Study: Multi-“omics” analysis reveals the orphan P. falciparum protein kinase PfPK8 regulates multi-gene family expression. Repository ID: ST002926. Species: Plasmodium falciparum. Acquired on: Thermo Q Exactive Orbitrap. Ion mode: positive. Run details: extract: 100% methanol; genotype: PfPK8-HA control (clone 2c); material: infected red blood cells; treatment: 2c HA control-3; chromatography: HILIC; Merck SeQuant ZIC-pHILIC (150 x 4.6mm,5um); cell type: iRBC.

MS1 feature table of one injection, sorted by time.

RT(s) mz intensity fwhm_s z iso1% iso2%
220 550.490 2.9e5 5 - - -
220 824.546 2.7e5 6 - - -
220 90.730 2.5e5 10 - - -
220 774.533 1.3e6 14 - - -
220 781.578 7.1e5 15 - - -
220 800.545 6.5e5 15 - - -
220 87.727 5.3e5 14 - - -
220 1033.818 3.4e5 9 - - -
220 721.500 2.8e5 11 - - -
220 629.549 2.7e5 9 - - -
220 829.576 2.5e5 6 - - -
221 597.486 7.9e5 15 - - -
221 87.392 4.6e5 10 - - -
221 607.557 2.7e5 13 - - -
221 87.503 1.9e5 12 - - -
221 587.502 1.2e5 12 - - -
222 591.533 6.9e5 16 - - -
222 549.486 6.6e5 15 - - -
222 90.282 4.9e5 13 - - -
222 589.519 4.7e5 13 - - -
222 653.548 4.3e5 14 - - -
222 928.588 3.4e5 11 - - -
222 1001.756 2.9e5 8 - - -
222 90.394 2.0e5 14 - - -
222 866.582 1.3e5 6 - - -
223 760.512 1.3e6 12 1 57 -
223 808.511 9.1e5 12 1 53 -
223 579.524 8.7e5 14 - - -
223 1005.790 6.3e5 10 - - -
223 834.525 6.1e5 10 1 67 -
223 826.558 4.8e5 9 - - -
223 770.501 4.0e5 5 - - -
223 1044.219 3.3e5 12 - - -
223 251.164 1.5e5 5 - - -
223 93.173 1.4e5 12 - - -
223 92.949 1.4e5 11 - - -
223 783.502 1.4e5 8 - - -
224 924.272 6.5e5 5 - - -
224 1003.774 5.6e5 15 - - -
224 692.521 5.5e5 7 - - -
